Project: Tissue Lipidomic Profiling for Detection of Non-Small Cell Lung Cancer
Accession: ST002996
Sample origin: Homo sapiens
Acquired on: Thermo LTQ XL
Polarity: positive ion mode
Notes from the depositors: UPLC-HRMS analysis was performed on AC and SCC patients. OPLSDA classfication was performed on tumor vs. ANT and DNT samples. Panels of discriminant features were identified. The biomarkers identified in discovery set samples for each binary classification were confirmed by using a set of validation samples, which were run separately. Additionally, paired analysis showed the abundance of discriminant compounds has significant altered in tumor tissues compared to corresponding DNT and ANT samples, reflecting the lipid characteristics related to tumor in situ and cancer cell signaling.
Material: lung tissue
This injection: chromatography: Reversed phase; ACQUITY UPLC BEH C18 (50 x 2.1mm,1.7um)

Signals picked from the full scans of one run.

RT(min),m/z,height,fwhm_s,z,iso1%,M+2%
4.74,188.6316,8.4e5,14,-,-,-
4.76,772.5168,4.1e6,19,-,-,-
4.76,748.5480,2.5e6,12,1,53,-
4.76,762.5732,1.1e6,6,-,-,-
4.76,123.0553,6.0e5,12,-,-,-
4.76,256.2633,5.1e5,14,-,-,-
4.76,184.0672,4.2e5,16,-,-,-
4.78,601.5096,3.2e6,16,1,25,-
4.78,726.5413,2.6e6,9,1,41,-
4.78,716.5659,1.6e6,14,-,-,-
4.78,609.4877,1.2e6,12,-,-,-
4.78,706.5541,9.3e5,11,-,-,-
4.78,779.5979,8.6e5,15,-,-,-
4.78,122.0713,8.1e5,8,-,-,-
4.78,795.5636,7.7e5,21,-,-,-
4.80,883.5315,5.4e6,13,1,51,-
4.80,445.3669,3.5e6,28,1,39,-
4.80,845.6732,1.8e6,11,1,48,-
4.80,596.4914,1.5e6,14,-,-,-
4.80,727.5077,1.4e6,27,-,-,-
4.80,536.5033,1.1e6,27,-,-,-
4.80,861.6106,1.1e6,14,-,-,-
4.80,699.5595,9.5e5,15,-,-,-
4.80,742.4795,7.0e5,18,-,-,-
4.80,623.4823,7.0e5,12,-,-,-
4.80,100.0606,6.6e5,8,-,-,-
4.82,719.5689,6.8e6,12,1,45,13
4.82,840.5863,4.9e6,11,-,-,-
4.82,758.4959,3.4e6,14,1,53,-
4.82,770.5335,1.6e6,7,-,-,-
4.82,746.5331,1.0e6,11,-,-,-
4.82,803.6613,9.2e5,19,-,-,-
4.82,830.4863,8.7e5,6,-,-,-
4.82,263.2368,7.6e5,11,-,-,-
4.82,886.5488,6.3e5,11,-,-,-
4.82,265.2522,6.3e5,8,-,-,-
4.82,839.6048,6.1e5,12,-,-,-
4.84,778.5949,1.6e6,18,-,-,-
4.84,890.5891,1.1e6,11,-,-,-
4.84,843.5921,8.4e5,18,-,-,-
4.84,761.5096,7.9e5,6,-,-,-
4.84,844.6121,6.6e5,9,-,-,-
4.86,737.5792,3.3e6,25,1,51,-
4.86,734.5717,2.8e6,9,1,48,-
4.86,805.6132,5.9e5,9,-,-,-
4.88,926.5735,4.1e6,11,1,58,-
4.88,862.6234,1.6e6,11,-,-,-
4.88,818.5859,1.1e6,11,-,-,-
4.88,1135.7085,9.5e5,8,1,83,-
4.90,700.5712,4.3e6,11,-,-,-
4.90,520.5087,2.5e6,9,-,-,-
4.90,682.5607,2.2e6,9,-,-,-
4.90,903.5741,1.7e6,13,-,-,-
4.90,785.5137,1.3e6,11,-,-,-
4.90,909.5476,1.3e6,11,1,47,-
4.90,859.5929,9.6e5,13,-,-,-
4.90,274.0917,9.0e5,23,-,-,-
4.90,337.2647,7.0e5,5,-,-,-
4.90,128.1890,6.0e5,7,-,-,-
4.91,730.4694,3.7e6,23,-,-,-
4.91,681.4719,2.3e6,9,-,-,-
4.91,682.4769,2.2e6,8,-,-,-
4.91,850.2496,1.8e6,12,1,73,80
4.91,566.5139,1.7e6,17,-,-,-
4.91,784.5657,1.3e6,12,-,-,-
4.91,291.2162,8.1e5,6,-,-,-
4.91,804.6083,7.1e5,14,-,-,-
4.93,102.1281,2.9e6,5,-,-,-
4.93,442.3998,2.5e6,10,-,-,-
4.93,880.5831,2.3e6,8,-,-,-
4.93,130.1590,1.3e6,6,-,-,-
4.93,663.4527,1.0e6,11,-,-,-
4.93,802.6513,7.4e5,8,-,-,-
4.95,124.0869,1.3e6,12,-,-,-
4.95,752.5789,8.7e5,6,-,-,-
4.97,626.5366,4.0e6,15,1,57,-
4.97,731.0785,1.2e6,8,-,-,-
4.99,730.4505,1.8e6,13,-,-,-
4.99,894.6042,1.4e6,15,-,-,-
5.01,788.5909,4.3e6,8,-,-,-
5.01,802.5927,4.1e6,16,1,64,-
5.03,814.6038,7.7e6,8,1,50,-
5.03,753.5228,5.8e6,15,-,-,-
5.03,789.5914,3.9e6,8,-,-,-
5.03,805.9427,2.8e6,15,-,-,-
5.03,766.5742,2.6e6,5,-,-,-
5.03,182.6317,2.3e6,21,-,-,-
5.03,201.8901,2.1e6,14,-,-,-
5.03,829.6758,2.0e6,15,-,-,-
5.03,540.5215,9.7e5,12,-,-,-
5.05,406.3288,6.2e6,11,-,-,-
5.05,201.6391,4.6e6,14,-,-,-
5.05,750.5641,4.2e6,13,1,46,-
5.05,118.0863,4.1e6,21,-,-,-
5.05,599.4087,4.0e6,11,-,-,-
5.05,162.1122,3.9e6,17,-,-,-
5.05,844.5174,3.8e6,11,-,-,-
5.05,636.4966,2.7e6,13,-,-,-
5.05,717.5249,1.6e6,15,-,-,-
5.05,175.1187,1.5e6,10,-,-,-
5.05,189.3864,1.5e6,19,-,-,-
5.05,182.8826,1.3e6,19,-,-,-
5.07,756.6255,6.7e6,11,-,-,-
5.07,756.6101,5.3e6,13,-,-,-
5.07,767.4826,3.3e6,11,1,70,-
5.07,827.6611,3.2e6,10,1,50,-
5.07,236.1489,2.3e6,21,-,-,-
5.07,711.4943,2.1e6,17,-,-,-
5.07,757.1100,1.6e6,7,-,-,-
5.09,834.5258,7.3e6,11,-,-,-
5.09,811.4855,5.9e6,11,1,38,-
5.09,162.0759,5.6e6,8,-,-,-
5.09,772.5493,5.2e6,11,-,-,-
5.09,762.5296,4.7e6,10,-,-,-
5.09,730.5920,4.7e6,14,-,-,-
5.09,736.5835,3.3e6,8,-,-,-
5.09,148.0602,3.1e6,10,-,-,-
5.09,651.5664,2.9e6,10,-,-,-
5.09,776.5407,2.4e6,5,-,-,-
5.09,516.4215,2.2e6,10,-,-,-
5.09,416.3645,2.2e6,9,-,-,-
5.09,587.5037,2.1e6,8,-,-,-
5.09,381.0789,2.1e6,13,-,-,-
5.09,826.5952,2.0e6,24,-,-,-
5.09,150.0759,1.7e6,9,-,-,-
5.09,755.9826,1.6e6,10,-,-,-
5.09,729.9949,1.5e6,20,-,-,-
5.09,657.2358,1.5e6,8,-,-,-
5.09,762.5674,1.4e6,15,-,-,-
5.09,550.4199,1.2e6,9,-,-,-
5.11,819.5137,7.4e6,11,1,51,-
5.11,881.5135,7.4e6,8,1,70,-
5.11,843.5133,6.9e6,8,-,-,-
5.11,737.5117,6.2e6,9,-,-,-
5.11,185.0764,3.7e6,18,-,-,-
5.11,766.5376,3.3e6,13,-,-,-
5.11,736.5472,3.1e6,8,-,-,-
5.11,662.4757,2.6e6,7,-,-,-
5.11,749.5521,2.2e6,9,-,-,-
5.11,698.5543,2.0e6,14,-,-,-
5.11,180.0864,1.8e6,13,-,-,-
5.11,156.0765,1.5e6,6,-,-,-
5.11,195.3864,1.5e6,9,-,-,-
5.11,730.0060,1.5e6,16,-,-,-
5.11,341.3050,1.4e6,10,-,-,-
5.11,496.4715,1.3e6,8,-,-,-
5.13,799.5466,6.4e6,7,1,40,-
5.13,195.1354,2.8e6,11,-,-,-
5.13,554.5139,2.6e6,6,-,-,-
5.13,104.0709,2.3e6,9,-,-,-
5.13,384.3340,2.3e6,11,-,-,-
5.13,130.0498,1.4e6,10,-,-,-
5.15,838.6053,5.2e6,13,1,48,-
5.15,144.1017,3.8e6,18,-,-,-
5.15,907.5270,3.5e6,9,1,57,-
5.15,314.2766,3.4e6,13,-,-,-
5.15,204.1228,3.3e6,15,-,-,-
5.15,752.5582,2.8e6,13,-,-,-
5.15,828.6102,2.3e6,17,-,-,-
5.15,502.2927,1.6e6,14,-,-,-
5.15,325.2735,1.3e6,6,-,-,-
5.16,717.4676,6.2e6,8,1,42,-
5.16,886.5514,5.2e6,20,-,-,-
5.16,780.4776,5.0e6,9,-,-,-
5.16,159.0415,4.5e6,16,-,-,-
5.16,185.0571,4.4e6,11,-,-,-
5.16,760.5647,4.3e6,17,-,-,-
5.16,536.5032,2.7e6,8,-,-,-
5.16,381.3145,2.1e6,15,-,-,-
5.16,172.3870,1.9e6,10,-,-,-
5.18,712.5142,6.3e6,7,-,-,-
5.18,695.4842,4.8e6,6,1,41,-
5.18,710.5469,4.6e6,7,1,68,-
5.18,756.4809,4.5e6,19,-,-,-
5.18,738.5410,4.4e6,7,1,42,-
5.18,843.5859,1.7e6,11,-,-,-
5.20,383.3303,5.6e6,27,-,-,-
5.20,688.4890,3.9e6,11,-,-,-
5.20,335.2576,2.2e6,16,-,-,-
5.20,284.2944,1.0e6,26,-,-,-
5.24,652.5502,6.0e6,11,1,38,-
5.24,783.1690,3.4e6,7,3,128,-
5.24,887.5545,1.8e6,17,-,-,-
5.24,743.4814,1.5e6,10,-,-,-
5.26,747.5980,3.7e6,14,-,-,-
5.28,195.6393,5.6e6,14,2,12,-
5.28,195.8901,2.2e6,16,-,-,-
5.28,381.0792,9.4e5,12,-,-,-
5.28,698.4982,8.7e5,14,-,-,-
5.30,664.5255,3.4e6,13,1,50,-
5.30,810.6021,3.2e6,16,-,-,-
5.30,784.6495,1.6e6,13,-,-,-
5.30,784.1701,1.4e6,12,-,-,-
5.30,526.5192,1.0e6,13,-,-,-
5.32,721.5011,2.8e6,18,-,-,-
5.32,781.9526,1.8e6,7,-,-,-
5.32,119.1068,8.1e5,29,-,-,-
5.34,826.5969,1.2e6,9,-,-,-
5.36,738.5309,5.0e6,13,-,-,-
5.36,754.5954,4.8e6,10,1,44,-
